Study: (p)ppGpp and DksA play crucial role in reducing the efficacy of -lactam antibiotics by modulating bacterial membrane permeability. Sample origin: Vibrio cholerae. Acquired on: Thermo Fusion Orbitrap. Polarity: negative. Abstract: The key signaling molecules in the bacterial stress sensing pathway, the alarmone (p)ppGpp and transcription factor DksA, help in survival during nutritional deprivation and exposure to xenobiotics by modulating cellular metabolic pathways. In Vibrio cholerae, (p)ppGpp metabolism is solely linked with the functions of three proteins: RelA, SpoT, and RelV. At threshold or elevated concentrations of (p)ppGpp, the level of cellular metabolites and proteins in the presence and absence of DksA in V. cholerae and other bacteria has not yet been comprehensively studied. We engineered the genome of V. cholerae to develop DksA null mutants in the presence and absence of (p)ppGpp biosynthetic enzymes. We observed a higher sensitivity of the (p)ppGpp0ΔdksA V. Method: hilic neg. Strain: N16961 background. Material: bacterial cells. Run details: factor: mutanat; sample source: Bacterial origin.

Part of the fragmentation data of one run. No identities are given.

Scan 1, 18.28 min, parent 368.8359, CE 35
132.9457 100
168.8099 73
189.0764 72
258.2556 80
290.7991 77
362.4487 81

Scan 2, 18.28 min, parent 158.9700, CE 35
59.0135 100
60.0168 3
61.0176 5
63.1480 2

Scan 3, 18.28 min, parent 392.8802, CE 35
59.0133 100
90.8846 22
149.9854 31
149.9976 32
150.0039 32
158.0546 22
161.0491 25
175.0059 22

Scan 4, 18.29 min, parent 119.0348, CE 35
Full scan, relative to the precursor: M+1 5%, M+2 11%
59.0135 100

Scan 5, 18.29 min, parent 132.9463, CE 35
54.0085 15
57.3923 15
58.6340 14
59.0135 100
65.6074 16
68.7483 17
117.5300 16
128.4035 16

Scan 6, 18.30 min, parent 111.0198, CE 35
51.0673 46
51.9618 37
60.2988 38
60.7666 42
65.6254 38
67.7860 41
68.3674 39
111.0195 100

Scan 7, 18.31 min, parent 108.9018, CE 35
51.3856 73
53.2997 85
55.7038 70
70.4552 100
74.2860 69
74.4403 71
74.9911 68
77.5802 67
77.7356 68
87.1734 83

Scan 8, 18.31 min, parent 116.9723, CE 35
59.0003 33
59.0134 100
73.0290 56
89.1029 35
99.9253 46

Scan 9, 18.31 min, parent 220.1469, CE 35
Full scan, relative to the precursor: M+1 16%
56.9611 19
99.8934 21
148.0528 24
149.9785 23
149.9844 32
166.9829 34
205.1228 51
220.1463 100

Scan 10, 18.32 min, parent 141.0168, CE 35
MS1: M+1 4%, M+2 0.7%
59.0135 100

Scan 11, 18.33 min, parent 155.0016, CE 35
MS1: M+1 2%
59.0135 100
76.9697 3

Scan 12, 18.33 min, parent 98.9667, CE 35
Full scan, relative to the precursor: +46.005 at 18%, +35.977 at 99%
53.2812 24
55.0084 23
59.4825 26
60.9926 100
68.6232 23
68.8863 25
78.7079 29
83.7731 26
